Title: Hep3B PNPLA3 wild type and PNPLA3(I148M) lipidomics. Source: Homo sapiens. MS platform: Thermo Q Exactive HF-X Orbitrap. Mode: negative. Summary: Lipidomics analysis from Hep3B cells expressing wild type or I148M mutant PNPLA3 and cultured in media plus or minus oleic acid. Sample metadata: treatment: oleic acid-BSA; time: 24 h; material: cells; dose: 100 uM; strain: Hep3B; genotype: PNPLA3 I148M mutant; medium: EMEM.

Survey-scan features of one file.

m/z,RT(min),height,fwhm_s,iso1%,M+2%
462.8799,19.40,4.3e4,7,-,-
443.0620,19.40,3.9e4,12,-,-
1439.9956,19.42,1.7e5,11,111,50
504.9363,19.42,1.4e5,10,16,-
249.0321,19.42,1.3e5,17,-,-
556.8804,19.42,6.3e4,9,-,-
604.8715,19.42,5.0e4,18,-,-
672.8597,19.42,3.9e4,11,-,-
248.8905,19.43,1.4e5,14,-,-
468.8964,19.43,8.7e4,10,-,-
273.9804,19.43,5.8e4,12,-,-
1461.9760,19.43,3.9e4,11,-,-
248.7133,19.43,3.5e4,6,-,-
1466.0096,19.48,3.8e4,8,134,-
578.8688,19.48,3.6e4,29,-,-
747.6159,19.51,1.9e5,136,-,-
1375.9625,19.51,8.4e4,11,88,44
1592.3766,19.51,6.1e4,5,132,56
248.9886,19.51,3.7e4,20,-,-
995.8762,19.52,1.8e5,6,71,26
462.3225,19.52,5.4e4,23,-,-
329.2331,19.52,4.3e4,27,-,-
1519.9700,19.52,3.7e4,12,-,-
717.6116,19.52,3.5e4,9,-,-
1491.9513,19.54,3.5e4,10,-,-
1449.9768,19.55,2.9e5,14,79,-
513.4511,19.55,1.1e5,67,-,-
1585.9499,19.55,6.1e4,9,80,-
716.6161,19.55,4.5e4,30,-,-
555.4982,19.57,3.3e5,86,46,-
623.5986,19.57,4.3e4,54,-,-
579.5721,19.58,1.8e5,86,-,-
1517.9647,19.58,1.0e5,9,80,-
713.4945,19.58,8.7e4,12,75,-
1612.9708,19.58,4.7e4,7,-,-
1559.9409,19.58,4.5e4,6,-,-
1294.1261,19.58,4.0e4,4,-,-
299.9189,19.60,3.5e5,95,-,-
499.4353,19.60,2.8e5,89,-,-
1475.9921,19.60,2.7e5,11,92,75
